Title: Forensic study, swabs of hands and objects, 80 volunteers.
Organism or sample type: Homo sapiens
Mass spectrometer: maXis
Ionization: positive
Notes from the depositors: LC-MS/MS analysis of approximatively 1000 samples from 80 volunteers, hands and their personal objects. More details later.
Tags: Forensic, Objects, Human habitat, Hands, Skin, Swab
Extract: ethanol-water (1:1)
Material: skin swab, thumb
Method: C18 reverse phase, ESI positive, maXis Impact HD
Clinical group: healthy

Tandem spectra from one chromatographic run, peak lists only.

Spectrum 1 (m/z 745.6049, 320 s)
133.0815,205 / 149.0171,219 / 165.1311,247 / 167.0653,208 / 227.1210,230 / 229.0052,240 / 254.2466,999 / 255.2516,381 / 256.2501,342 / 280.0421,212 / 302.2035,222 / 337.2047,226 / 343.2805,247 / 373.3030,900 / 374.3293,293 / 438.1811,240 / 454.1998,265 / 555.2499,208

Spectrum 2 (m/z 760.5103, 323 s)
109.0586,220 / 165.0824,244 / 185.0859,228 / 223.1171,252 / 227.1707,224 / 230.2481,999 / 231.2465,224 / 231.2939,322 / 241.1559,271 / 241.2362,279 / 251.1356,252 / 437.1816,291 / 483.2158,244 / 543.2809,236 / 572.0789,248 / 627.2521,291 / 714.4254,268 / 758.1062,295

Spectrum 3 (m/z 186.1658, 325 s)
100.0783,35 / 108.0873,35 / 114.0903,177 / 118.0231,40 / 122.0880,39 / 128.1052,310 / 129.1116,53 / 139.1048,36 / 141.1331,53 / 142.1228,217 / 143.1250,31 / 154.1214,44 / 156.1354,104 / 163.1150,32 / 168.1366,90 / 170.1534,79 / 182.1512,55 / 186.1665,999

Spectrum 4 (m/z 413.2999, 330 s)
103.0477,166 / 104.0522,70 / 141.0859,70 / 172.1731,69 / 207.1620,65 / 209.1898,69 / 222.0762,65 / 226.2171,93 / 227.2094,72 / 254.2440,999 / 255.2484,185 / 258.2514,93 / 262.1699,78 / 268.2553,72 / 310.2703,69 / 368.3091,76 / 411.2561,73 / 413.3033,93

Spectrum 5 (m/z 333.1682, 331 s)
93.0679,65 / 97.1054,69 / 106.9452,72 / 137.1376,66 / 141.1283,73 / 153.8036,70 / 160.9957,75 / 165.0899,100 / 171.1321,78 / 196.1367,75 / 207.1875,101 / 217.0801,73 / 229.1071,72 / 253.2120,999 / 254.2138,291 / 296.2986,78 / 297.2266,69 / 315.1809,75

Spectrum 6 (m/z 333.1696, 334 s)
94.9065,55 / 123.1175,49 / 145.0591,49 / 149.0587,999 / 150.0596,85 / 171.1379,132 / 172.1340,81 / 174.1219,41 / 182.0882,43 / 184.1352,43 / 219.1001,48 / 227.2097,48 / 240.2431,43 / 249.9934,42 / 253.2132,712 / 254.2177,123 / 261.2277,45 / 315.1213,48

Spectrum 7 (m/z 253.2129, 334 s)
85.0631,410 / 153.1241,268 / 197.1154,200 / 197.1405,294 / 207.1363,242 / 209.1093,263 / 218.2007,174 / 219.2031,258 / 235.1312,237 / 235.1617,263 / 235.2105,168 / 237.1835,342 / 253.2095,999

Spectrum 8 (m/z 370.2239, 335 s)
99.0446,35 / 119.0871,44 / 149.0535,31 / 183.0983,35 / 189.1076,35 / 211.2037,57 / 212.2004,39 / 230.2343,31 / 240.1940,40 / 254.2497,114 / 261.2182,32 / 261.9223,36 / 268.2632,999 / 269.2621,228 / 282.2954,45 / 327.1944,41 / 345.2094,71 / 359.7190,33

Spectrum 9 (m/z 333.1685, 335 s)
95.0906,69 / 101.0688,66 / 105.0352,113 / 116.8514,54 / 149.0591,999 / 150.0624,186 / 157.1177,57 / 201.0563,66 / 242.8415,71 / 248.1144,59 / 253.2109,693 / 254.2158,103 / 257.1474,63 / 257.1825,59 / 301.2366,57 / 317.2317,54 / 318.7027,54 / 331.2772,54

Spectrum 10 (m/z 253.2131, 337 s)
123.1065,210 / 135.0786,826 / 139.1095,666 / 179.0776,518 / 189.0063,802 / 199.1496,802 / 201.1661,345 / 206.0790,691 / 217.2034,296 / 219.0942,382 / 223.1053,863 / 225.1528,654 / 225.8334,493 / 233.0023,74 / 235.1647,148 / 235.1983,666 / 237.9593,321 / 253.2125,999

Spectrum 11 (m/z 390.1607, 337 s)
97.1055,294 / 98.9813,205 / 125.0922,354 / 127.0749,175 / 201.1514,999 / 202.1481,332 / 243.1640,186 / 245.1364,382 / 253.2145,229 / 261.1735,203 / 287.1920,416 / 302.2655,186 / 305.1945,361 / 349.1381,232 / 367.1450,982 / 368.1460,175 / 371.2396,626 / 385.1481,535

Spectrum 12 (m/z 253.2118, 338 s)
91.0481,479 / 93.0641,479 / 123.1086,703 / 137.1027,683 / 140.1100,663 / 148.1179,530 / 153.1240,459 / 162.9996,673 / 177.0085,561 / 179.0801,683 / 180.0924,459 / 181.1423,653 / 183.1321,724 / 218.1960,611 / 234.8933,642 / 235.1811,520 / 237.1839,500 / 253.2155,999

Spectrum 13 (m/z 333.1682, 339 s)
121.1064,114 / 125.0905,84 / 149.0654,117 / 151.0964,170 / 153.1240,99 / 163.1088,99 / 186.0336,87 / 197.1459,94 / 213.1268,82 / 249.0669,99 / 253.2122,999 / 254.2124,356 / 255.2284,96 / 273.2341,94 / 313.1796,169 / 315.1245,99 / 315.2269,84 / 331.2442,99

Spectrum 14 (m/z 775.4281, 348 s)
90.8662,39 / 189.1158,45 / 341.2640,999 / 341.3195,49 / 341.8821,42 / 342.2703,122 / 343.2677,83 / 373.1988,46 / 421.2209,345 / 421.3238,43 / 422.2249,168 / 423.2224,74 / 437.1826,51 / 438.2141,45 / 571.3660,54 / 587.4288,41 / 693.9929,47 / 773.4728,44

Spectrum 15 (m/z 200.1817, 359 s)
101.0588,78 / 102.0665,83 / 109.9490,75 / 111.0754,80 / 115.1108,81 / 128.1059,86 / 130.0796,77 / 136.8213,75 / 140.1031,83 / 142.1224,290 / 156.1418,81 / 170.1533,98 / 182.1512,148 / 185.1780,105 / 187.1102,91 / 196.1732,77 / 198.1931,86 / 200.1812,999

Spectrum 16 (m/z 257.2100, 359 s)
89.0600,682 / 95.0800,825 / 125.0640,761 / 135.0183,95 / 149.1335,777 / 154.1615,888 / 193.1611,412 / 199.1019,619 / 201.1746,619 / 219.2032,650 / 220.2050,730 / 221.1857,730 / 228.1516,999 / 238.2231,730 / 238.7880,444

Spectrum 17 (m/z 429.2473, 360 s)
89.0637,188 / 103.0508,179 / 111.0407,221 / 112.0748,174 / 129.0571,199 / 215.1292,646 / 216.1383,174 / 223.1647,179 / 229.9386,177 / 233.1298,182 / 284.2224,210 / 298.2722,422 / 306.2948,179 / 308.2905,168 / 385.1265,168 / 403.1412,188 / 427.3488,171 / 429.2484,999

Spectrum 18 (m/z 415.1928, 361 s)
95.0889,263 / 136.9231,339 / 163.1216,263 / 190.9557,219 / 201.1633,219 / 209.9351,233 / 223.1647,267 / 239.1751,267 / 254.1658,219 / 327.3162,219 / 351.1536,352 / 353.1697,226 / 369.1610,999 / 370.2382,209 / 387.1717,640 / 392.1718,240 / 392.1861,339 / 393.1910,284

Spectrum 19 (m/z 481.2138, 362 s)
135.1269,251 / 141.9610,216 / 145.0999,201 / 157.8261,198 / 199.1778,195 / 243.1668,420 / 262.1747,245 / 269.1636,263 / 339.2877,272 / 350.3019,393 / 351.3099,204 / 399.3015,204 / 401.2621,674 / 402.2738,606 / 419.2714,275 / 419.3300,198 / 464.3089,204 / 481.2137,999

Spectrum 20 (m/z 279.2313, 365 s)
81.0668,330 / 81.0815,242 / 95.0853,304 / 96.0857,284 / 107.0864,261 / 109.0998,388 / 137.1283,273 / 137.1541,280 / 148.0456,269 / 152.1492,246 / 167.0320,353 / 177.1223,258 / 195.1380,515 / 195.1750,415 / 223.1738,342 / 257.1251,246 / 261.2118,284 / 279.2343,999

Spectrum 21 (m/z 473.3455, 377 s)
107.0709,554 / 123.1129,460 / 139.0394,437 / 145.1168,453 / 154.1395,515 / 161.0895,742 / 189.1214,476 / 204.1519,500 / 257.2082,476 / 264.2505,453 / 267.1733,460 / 279.0320,476 / 303.7366,500 / 390.2703,468 / 408.2027,476 / 425.1823,999 / 453.2899,710 / 471.2822,570

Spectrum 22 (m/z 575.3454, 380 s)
103.0710,362 / 133.0893,318 / 169.1959,304 / 203.1162,338 / 212.1356,313 / 228.2223,421 / 243.1606,362 / 257.1791,323 / 257.2397,588 / 301.2779,367 / 367.2188,333 / 477.2609,304 / 495.3910,999 / 496.3912,470 / 509.2610,382 / 541.3368,358 / 555.3480,304 / 573.3112,367

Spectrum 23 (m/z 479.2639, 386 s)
89.0573,27 / 99.1277,25 / 102.0645,26 / 111.0712,28 / 133.0863,49 / 155.1785,37 / 177.1066,46 / 227.1968,32 / 277.1488,26 / 283.2646,46 / 287.2474,29 / 332.1892,36 / 363.8934,24 / 395.1664,26 / 399.3074,999 / 400.3095,274 / 401.3191,51 / 437.3382,26

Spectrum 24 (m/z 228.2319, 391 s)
95.0848,68 / 102.0946,92 / 116.1005,99 / 127.1172,104 / 135.0807,86 / 159.0973,103 / 165.1055,56 / 167.1373,68 / 184.1758,52 / 191.1496,96 / 192.2202,82 / 216.9868,31 / 228.2289,999

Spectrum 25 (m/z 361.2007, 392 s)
99.0822,143 / 129.0862,146 / 133.0873,171 / 139.1072,184 / 185.1293,162 / 194.0878,143 / 217.2416,174 / 238.2323,155 / 240.0214,155 / 245.2326,155 / 247.2071,159 / 279.1811,193 / 281.2430,999 / 282.2540,266 / 283.2581,212 / 297.3299,187 / 319.2245,143 / 342.2278,171

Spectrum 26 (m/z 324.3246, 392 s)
95.9863,127 / 109.0961,162 / 113.1359,151 / 123.0271,201 / 125.0973,183 / 129.0953,178 / 149.1335,148 / 151.1430,95 / 195.1416,172 / 201.1323,114 / 223.1351,106 / 235.2105,140 / 245.2233,101 / 261.2278,98 / 283.2670,183 / 284.2895,106 / 307.2803,193 / 324.3287,999

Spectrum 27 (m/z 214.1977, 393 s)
81.0668,196 / 85.0980,191 / 101.0888,254 / 114.0881,162 / 128.1067,219 / 129.0953,202 / 138.1359,231 / 142.1216,173 / 156.0952,141 / 156.1374,271 / 161.1297,144 / 180.0739,165 / 182.1589,303 / 187.1036,219 / 197.0931,147 / 211.1813,150 / 212.1502,217 / 214.1966,999

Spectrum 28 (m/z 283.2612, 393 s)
81.0739,603 / 85.0980,672 / 95.0848,586 / 97.0663,939 / 97.1013,870 / 99.1198,672 / 109.1023,612 / 129.0840,508 / 135.1246,629 / 149.1321,663 / 166.1647,517 / 169.0574,482 / 184.0894,500 / 191.1753,594 / 195.1333,491 / 198.1634,465 / 231.2095,465 / 265.2543,999

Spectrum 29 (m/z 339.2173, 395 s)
85.0988,999 / 99.1144,487 / 113.1302,497 / 127.1495,487 / 141.1605,472 / 155.1799,310 / 178.9738,354 / 193.0781,354 / 197.2335,310 / 213.0485,261 / 221.1586,350 / 242.2437,251 / 245.0954,305 / 297.2850,438 / 297.3124,261 / 303.1888,276 / 321.2448,276 / 337.1010,463

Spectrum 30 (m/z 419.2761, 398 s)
103.0347,37 / 103.0589,31 / 128.1483,30 / 131.0722,35 / 142.0604,31 / 147.0772,35 / 155.0745,34 / 171.1366,30 / 195.9393,37 / 262.1281,32 / 279.1644,32 / 287.1994,35 / 316.9872,36 / 333.2917,31 / 341.2684,36 / 397.7193,40 / 398.6872,36 / 419.2753,999

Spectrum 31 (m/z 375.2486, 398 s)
99.1154,98 / 111.0816,97 / 113.1401,128 / 133.0826,102 / 133.1010,137 / 141.0930,117 / 169.2021,106 / 199.0586,117 / 227.0689,117 / 242.2098,104 / 247.1601,121 / 254.2501,197 / 281.2393,195 / 310.2072,95 / 336.0884,119 / 355.2424,110 / 373.2623,123 / 375.2507,999

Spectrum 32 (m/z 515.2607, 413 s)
102.0685,36 / 117.0986,37 / 125.0796,47 / 142.9474,33 / 177.1075,43 / 217.1128,35 / 323.2221,37 / 395.3136,40 / 395.7320,35 / 411.3145,41 / 412.3152,36 / 435.3768,37 / 436.3888,105 / 437.3963,35 / 499.3620,42 / 512.7439,40 / 513.2455,35 / 515.2592,999

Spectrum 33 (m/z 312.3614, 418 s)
76.0392,51 / 81.0758,45 / 95.0848,65 / 107.0811,45 / 111.0838,51 / 135.1131,90 / 141.0837,55 / 164.1644,55 / 193.1585,50 / 233.2363,51 / 239.2492,57 / 247.2448,78 / 275.2823,47 / 288.6806,62 / 289.2753,49 / 293.2514,46 / 295.1848,47 / 312.3596,999

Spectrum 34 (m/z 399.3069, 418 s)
107.0720,66 / 141.1640,57 / 172.0247,62 / 187.0303,49 / 203.0255,67 / 226.2247,49 / 244.2749,59 / 282.2789,77 / 296.2965,83 / 296.3300,51 / 311.2949,57 / 312.3035,53 / 368.9393,49 / 376.7003,49 / 380.4559,49 / 397.2059,125 / 397.3089,57 / 399.3060,999

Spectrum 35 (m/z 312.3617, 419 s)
113.1001,83 / 117.0665,59 / 121.0574,85 / 129.0932,67 / 149.0633,56 / 167.1015,63 / 177.0936,61 / 195.0308,46 / 201.1720,55 / 227.1801,67 / 239.2370,77 / 252.1641,60 / 260.1272,89 / 267.1961,54 / 284.1625,55 / 295.2054,50 / 309.6653,59 / 312.3597,999

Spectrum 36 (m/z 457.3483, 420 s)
87.0029,31 / 133.0856,28 / 154.0877,23 / 157.1054,24 / 187.0332,22 / 189.0996,25 / 221.1385,23 / 255.8806,25 / 300.8748,23 / 326.3032,40 / 327.2988,37 / 338.3596,22 / 339.0547,23 / 377.1289,25 / 413.3413,26 / 419.3183,22 / 455.2985,405 / 457.3515,999

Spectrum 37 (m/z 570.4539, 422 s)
102.0645,159 / 135.0993,188 / 177.1107,270 / 205.0123,229 / 209.0118,179 / 227.1910,161 / 371.2264,229 / 372.2394,170 / 443.2476,220 / 445.2797,236 / 457.3461,179 / 489.2817,347 / 490.2839,274 / 491.2756,163 / 493.2675,276 / 553.4199,199 / 568.3822,267 / 570.4583,999

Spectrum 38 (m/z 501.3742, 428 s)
163.1165,52 / 189.1129,55 / 212.2080,51 / 271.2041,51 / 274.0432,54 / 274.1880,122 / 309.2731,55 / 314.2678,51 / 353.3266,59 / 414.2608,63 / 427.3062,54 / 443.3056,59 / 464.3299,51 / 474.3036,64 / 491.3647,52 / 498.3028,75 / 499.3213,51 / 501.3733,999

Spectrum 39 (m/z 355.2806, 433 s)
85.0430,59 / 109.1010,66 / 118.0730,67 / 129.0976,57 / 145.9584,59 / 152.0830,57 / 187.0439,58 / 205.9936,56 / 239.2030,65 / 243.2197,62 / 245.2273,58 / 254.2390,57 / 263.2363,91 / 313.2880,84 / 331.3014,149 / 332.3093,96 / 333.2928,92 / 355.2795,999

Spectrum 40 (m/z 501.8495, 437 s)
89.0583,751 / 113.1024,527 / 125.1265,519 / 133.0921,600 / 148.1233,551 / 166.0848,711 / 175.0969,567 / 177.1144,759 / 180.1037,567 / 199.1726,543 / 232.1283,647 / 233.1244,551 / 384.2387,647 / 395.2332,999 / 404.2607,559 / 427.3010,679 / 493.3504,863 / 493.8590,655

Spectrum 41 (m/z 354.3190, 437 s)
90.0573,488 / 91.0580,488 / 99.0646,999 / 101.0402,442 / 113.0759,427 / 132.0873,465 / 145.1026,847 / 152.0806,648 / 175.1495,427 / 181.0848,496 / 181.2340,442 / 219.0261,549 / 295.2843,511 / 313.2939,602 / 331.3055,991 / 337.2200,450 / 338.3406,442 / 349.3372,694

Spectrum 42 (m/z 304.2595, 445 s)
87.0416,143 / 109.1001,228 / 127.0703,257 / 133.0344,247 / 135.0759,276 / 137.1306,300 / 161.0639,190 / 169.9889,262 / 215.1777,143 / 259.2360,128 / 268.8878,181 / 286.1524,95 / 287.2699,200 / 288.1499,262 / 294.1263,205 / 304.2627,999

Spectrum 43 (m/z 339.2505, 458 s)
127.0840,45 / 189.0092,48 / 239.1938,50 / 239.2737,54 / 253.0675,38 / 263.2430,39 / 267.2153,44 / 269.9813,35 / 273.1984,47 / 279.7561,40 / 291.1886,43 / 296.2546,35 / 296.2957,32 / 303.2688,51 / 312.1958,37 / 337.0926,37 / 337.1999,40 / 339.2491,999

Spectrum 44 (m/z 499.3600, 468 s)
89.0601,65 / 114.0556,63 / 135.1224,64 / 154.1272,50 / 161.0794,58 / 166.9961,52 / 167.1812,53 / 201.1241,54 / 297.1966,64 / 331.2486,64 / 377.2523,58 / 471.2443,51 / 472.2978,59 / 478.7698,55 / 480.4938,52 / 491.4757,51 / 496.8049,52 / 499.3607,999

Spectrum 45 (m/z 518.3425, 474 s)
111.1196,221 / 167.0425,236 / 171.1025,450 / 177.1079,211 / 245.1359,617 / 246.1492,244 / 309.2782,899 / 310.2793,208 / 313.2685,863 / 441.3519,958 / 483.3589,496 / 503.4014,234 / 504.3919,221 / 507.3602,277 / 515.3812,262 / 515.8734,229 / 516.3451,205 / 518.3395,999

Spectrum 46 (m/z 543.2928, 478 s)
89.0638,32 / 123.0404,22 / 132.0985,31 / 206.0421,27 / 227.1769,24 / 254.1375,26 / 277.2912,22 / 301.1987,23 / 315.1427,23 / 375.2863,35 / 379.2857,23 / 399.2315,27 / 423.3256,31 / 463.3403,41 / 463.4027,22 / 463.8379,23 / 540.3459,24 / 543.2930,999

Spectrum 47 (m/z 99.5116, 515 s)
83.0385,483 / 95.5214,132 / 97.0071,516 / 99.5110,999

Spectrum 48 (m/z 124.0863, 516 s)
82.9462,86 / 124.0869,999

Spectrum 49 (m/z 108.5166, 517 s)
96.9313,999 / 98.5132,631

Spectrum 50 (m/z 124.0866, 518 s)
123.0889,249 / 123.9749,41 / 124.0341,158 / 124.0861,999

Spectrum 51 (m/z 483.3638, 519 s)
97.1055,189 / 111.0503,179 / 153.0824,193 / 169.1944,232 / 183.1064,193 / 207.1049,173 / 207.1393,179 / 207.1650,173 / 222.1208,199 / 237.0710,173 / 308.2917,202 / 316.8848,173 / 352.3336,362 / 480.5413,183 / 480.8289,189 / 481.2911,421 / 481.3543,206 / 483.3696,999

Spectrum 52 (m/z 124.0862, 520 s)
105.9549,78 / 124.0865,999

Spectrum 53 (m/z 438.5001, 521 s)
107.0851,111 / 111.1172,121 / 115.0745,95 / 135.0020,105 / 135.1060,86 / 174.0038,112 / 214.2457,82 / 242.2779,87 / 245.2418,107 / 258.1874,116 / 278.1721,87 / 381.3361,84 / 396.3171,86 / 407.7000,102 / 420.7393,116 / 421.3063,100 / 423.3476,89 / 438.5030,999

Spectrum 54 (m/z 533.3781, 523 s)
97.0721,105 / 147.1084,104 / 227.2007,87 / 228.2015,107 / 273.7931,119 / 279.1608,104 / 288.1973,99 / 377.6725,90 / 382.2488,89 / 397.2337,97 / 437.3488,90 / 453.7673,102 / 455.2973,122 / 463.4221,94 / 498.1650,89 / 516.4522,137 / 531.8624,114 / 533.3794,999

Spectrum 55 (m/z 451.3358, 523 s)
112.0736,775 / 139.0766,632 / 148.0793,530 / 157.1798,551 / 187.0871,663 / 197.1097,510 / 256.0517,643 / 262.2663,571 / 281.1673,479 / 282.2484,561 / 310.1021,469 / 311.1602,571 / 322.9073,551 / 405.1911,805 / 410.3977,805 / 436.3765,999 / 449.1989,663 / 449.4008,622

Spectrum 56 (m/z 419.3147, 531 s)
85.1026,270 / 100.0741,218 / 127.1485,833 / 136.8819,218 / 141.1616,226 / 149.0231,999 / 167.0323,385 / 173.1371,215 / 207.0277,229 / 263.0818,218 / 275.1609,296 / 293.1689,392 / 321.1419,307 / 333.2999,496 / 361.0889,207 / 377.3215,355 / 417.3385,207 / 417.3840,274

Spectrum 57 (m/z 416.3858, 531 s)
85.1033,460 / 97.1036,337 / 116.0598,406 / 121.0857,374 / 127.1501,497 / 149.0231,614 / 159.0823,315 / 163.1091,299 / 167.0283,406 / 172.1002,299 / 293.1716,299 / 332.2866,742 / 374.3421,737 / 374.8735,315 / 396.3570,315 / 397.4144,353 / 414.2855,385 / 416.3877,999

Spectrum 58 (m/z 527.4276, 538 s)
116.0343,27 / 155.1037,24 / 156.0558,22 / 303.1240,24 / 306.2921,24 / 320.1387,25 / 337.2418,22 / 345.2397,23 / 369.9829,24 / 413.1742,23 / 435.9917,23 / 498.0601,26 / 505.4383,23 / 522.7137,22 / 524.4923,28 / 525.3599,42 / 525.4133,28 / 527.4303,999

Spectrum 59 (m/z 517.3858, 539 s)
131.0703,169 / 205.0990,196 / 209.1213,145 / 233.1138,999 / 233.2214,214 / 234.1150,253 / 235.1314,217 / 237.1357,157 / 267.3295,202 / 287.0451,190 / 385.2367,166 / 400.0508,190 / 403.2978,166 / 445.3306,166 / 457.3354,163 / 515.3572,755 / 515.4017,281 / 517.3864,600

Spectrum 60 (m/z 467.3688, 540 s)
133.0907,380 / 159.1026,337 / 163.1677,310 / 175.1152,358 / 178.1322,342 / 194.1270,353 / 211.1413,423 / 215.1346,304 / 217.1658,358 / 262.9662,304 / 285.1420,358 / 337.2783,331 / 401.2405,320 / 429.3771,999 / 438.2734,320 / 464.4382,310 / 465.3688,489 / 467.3678,874
